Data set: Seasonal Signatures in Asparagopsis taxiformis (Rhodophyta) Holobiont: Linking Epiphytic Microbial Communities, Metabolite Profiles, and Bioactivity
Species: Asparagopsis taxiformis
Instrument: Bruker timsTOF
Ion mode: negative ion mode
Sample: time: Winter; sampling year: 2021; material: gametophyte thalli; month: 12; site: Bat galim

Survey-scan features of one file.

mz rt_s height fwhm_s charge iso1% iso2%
320.999 674 2.9e3 13 - - -
130.944 675 5.2e3 41 - - -
799.558 678 3.7e3 24 - - -
481.333 678 2.6e3 4 - - -
483.349 679 1.0e4 7 1 34 -
460.344 679 5.0e3 7 - - -
185.061 679 3.0e3 6 - - -
353.343 680 1.4e4 11 1 27 -
672.275 680 4.3e3 10 - - -
282.281 682 2.0e4 10 1 19 -
567.302 682 2.6e3 11 - - -
686.309 683 1.3e5 11 1 30 6
700.325 683 4.0e4 12 1 35 6
676.280 683 1.0e4 12 - - -
678.278 684 3.6e3 13 - - -
563.433 684 3.3e3 11 - - -
640.301 684 2.8e3 14 - - -
789.529 684 2.4e3 22 1 56 -
100.934 685 1.4e4 80 - - -
813.573 685 2.6e3 24 - - -
445.369 689 3.8e3 6 - - -
505.390 689 3.0e3 7 - - -
491.375 690 3.4e3 7 - - -
497.341 691 6.6e3 7 1 30 45
483.325 691 4.8e3 8 - - -
695.428 694 3.4e3 10 1 49 -
237.916 695 3.9e3 18 - - -
154.948 696 4.7e3 82 - - -
236.917 698 2.4e4 17 - - -
238.913 699 1.5e4 17 - - -
174.887 699 2.7e3 20 - - -
318.885 700 4.5e3 11 - - -
240.908 700 3.9e3 14 - - -
122.970 701 9.5e3 11 - - -
158.939 701 2.8e3 19 - - -
320.882 701 2.6e3 9 - - -
376.857 701 2.5e3 12 - - -
134.895 702 3.1e4 42 - - -
276.875 702 1.9e4 14 - - -
136.892 702 1.3e4 27 - - -
200.893 702 7.5e3 12 - - -
178.945 702 6.5e3 13 - - -
135.895 702 4.6e3 34 - - -
176.950 702 3.5e3 19 - - -
278.872 703 4.3e3 13 - - -
277.875 703 4.3e3 13 - - -
198.897 704 4.4e3 26 - - -
180.941 704 3.4e3 14 - - -
196.903 705 4.1e3 46 - - -
354.856 706 3.1e3 24 - - -
274.880 708 3.1e3 13 - - -
119.947 708 2.5e3 17 - - -
246.899 713 5.0e3 23 - - -
352.862 714 6.0e3 23 - - -
286.891 714 4.5e3 21 - - -
118.952 715 4.8e3 23 - - -
118.927 717 2.9e3 30 - - -
392.856 718 4.6e3 21 - - -
458.828 718 3.1e3 53 - - -
176.896 720 3.6e3 48 - - -
195.906 722 4.9e3 45 - - -
138.911 723 2.8e3 48 - - -
194.906 724 2.9e4 52 - - -
416.900 724 2.9e3 34 - - -
416.842 726 5.6e3 36 - - -
376.907 726 3.7e3 37 - - -
375.870 726 3.3e3 31 - - -
284.868 726 2.4e3 42 - - -
384.877 727 3.8e3 26 - - -
244.875 727 3.7e3 49 - - -
408.856 727 3.6e3 27 - - -
270.943 727 2.6e3 50 - - -
579.813 728 4.8e3 20 1 50 -
310.878 728 4.1e3 49 - - -
559.816 728 3.8e3 21 - - -
718.762 729 4.7e3 24 - - -
522.807 729 3.0e3 27 - - -
206.950 730 1.5e4 47 - - -
140.978 730 3.6e3 44 - - -
930.690 730 3.0e3 23 - - -
685.777 730 2.8e3 16 - - -
188.940 731 3.4e4 48 - - -
294.904 731 2.5e4 36 - - -
100.986 731 1.4e4 38 - - -
824.726 731 6.6e3 22 - - -
640.782 731 2.9e3 24 - - -
375.856 731 2.5e3 29 - - -
373.886 731 2.5e3 30 - - -
400.869 732 4.1e4 29 - - -
228.932 732 2.3e4 45 - - -
440.861 732 1.6e4 30 - - -
312.915 732 1.2e4 40 - - -
612.798 732 1.2e4 24 1 11 -
347.887 732 1.1e4 24 - - -
506.833 732 1.1e4 28 - - -
665.781 732 4.3e3 19 - - -
310.936 732 2.5e3 52 - - -
562.801 732 2.5e3 36 - - -
367.883 733 1.0e4 24 1 18 -
546.826 733 5.6e3 29 - - -
350.871 733 4.9e3 38 - - -
141.017 733 4.2e3 123 - - -
632.795 733 3.9e3 21 - - -
355.874 733 3.0e3 25 - - -
628.772 733 2.6e3 31 - - -
620.786 733 2.5e3 25 - - -
144.976 734 1.8e4 41 - - -
456.835 734 4.3e3 33 - - -
417.862 734 3.6e3 27 - - -
334.897 735 3.2e4 36 1 5 -
162.960 735 4.0e3 43 - - -
434.856 735 3.5e3 39 - - -
401.872 736 3.3e3 29 - - -
244.906 736 2.7e3 51 - - -
272.884 741 3.9e3 64 - - -
436.844 744 3.8e3 36 - - -
370.873 750 3.7e3 37 - - -
330.881 754 2.4e3 46 - - -
264.909 755 3.7e3 81 - - -
224.916 760 3.4e3 79 - - -
176.936 780 3.4e3 42 - - -
260.893 782 2.8e3 57 - - -
440.861 816 4.9e3 36 - - -
222.916 816 3.1e3 47 - - -
144.965 820 4.1e3 15 - - -
299.045 821 3.2e3 14 - - -
239.078 822 3.5e4 10 1 14 6
261.060 822 7.0e3 10 - - -
221.068 822 6.0e3 8 - - -
301.053 822 4.1e3 10 - - -
512.981 822 2.5e3 7 - - -
293.176 825 6.5e4 6 1 19 -
236.106 825 1.9e4 6 - - -
221.155 825 1.1e4 6 - - -
220.147 825 8.1e3 6 - - -
315.158 825 5.4e3 6 - - -
140.978 825 4.0e3 47 - - -
355.151 825 2.7e3 5 - - -
228.932 827 1.6e4 44 - - -
206.950 827 1.2e4 44 - - -
400.869 827 1.1e4 34 - - -
122.968 827 9.6e3 41 - - -
244.906 827 3.4e3 42 - - -
456.835 829 2.4e3 36 - - -
334.897 830 1.5e4 39 - - -
350.871 830 3.6e3 41 - - -
328.881 830 3.4e3 42 - - -
310.878 831 3.6e3 42 - - -
416.842 831 3.1e3 39 - - -
506.833 831 2.9e3 37 - - -
294.904 832 1.3e4 44 - - -
312.915 832 6.7e3 43 - - -
204.914 832 4.2e3 48 - - -
394.852 832 3.1e3 38 - - -
188.940 833 2.7e4 47 - - -
244.875 833 3.2e3 39 - - -
277.185 835 9.2e3 8 - - -
209.155 835 3.2e3 4 - - -
235.122 837 1.4e4 7 - - -
221.155 837 8.7e3 7 - - -
292.192 837 6.7e3 5 - - -
291.201 839 6.2e3 6 - - -
206.155 839 3.3e3 4 - - -
311.169 840 4.8e3 6 - - -
305.216 842 4.2e3 7 - - -
325.185 844 4.9e3 7 - - -
339.200 850 3.3e3 6 - - -
274.181 851 2.4e3 4 - - -
473.283 853 4.0e3 5 - - -
199.171 859 3.9e3 6 - - -
473.386 865 1.1e4 32 - - -
718.315 865 3.6e3 43 - - -
453.271 865 2.4e3 31 - - -
305.198 866 1.9e4 34 1 24 -
365.165 866 8.0e3 35 1 33 -
429.248 866 3.5e3 42 - - -
225.187 866 3.0e3 5 - - -
389.309 867 9.8e3 33 1 33 -
519.391 867 2.4e3 30 - - -
407.266 868 2.7e4 38 1 31 -
329.289 868 1.8e4 41 - - -
467.287 868 5.3e3 33 - - -
533.407 868 4.4e3 35 - - -
511.360 868 3.4e3 27 - - -
443.242 869 9.4e3 29 1 34 51
677.550 869 3.2e3 29 1 55 -
375.294 869 2.5e3 28 - - -
509.362 870 6.6e3 28 - - -
533.352 870 3.1e3 33 - - -
409.266 871 2.9e3 35 - - -
330.291 872 5.1e3 38 - - -
154.948 872 3.3e3 39 - - -
474.388 873 4.4e3 28 - - -
510.365 874 3.1e3 26 - - -
467.231 874 2.5e3 40 - - -
172.958 876 2.9e3 40 - - -
205.160 878 4.0e4 7 1 14 -
239.202 878 3.2e3 5 - - -
227.202 885 1.9e4 6 1 15 -
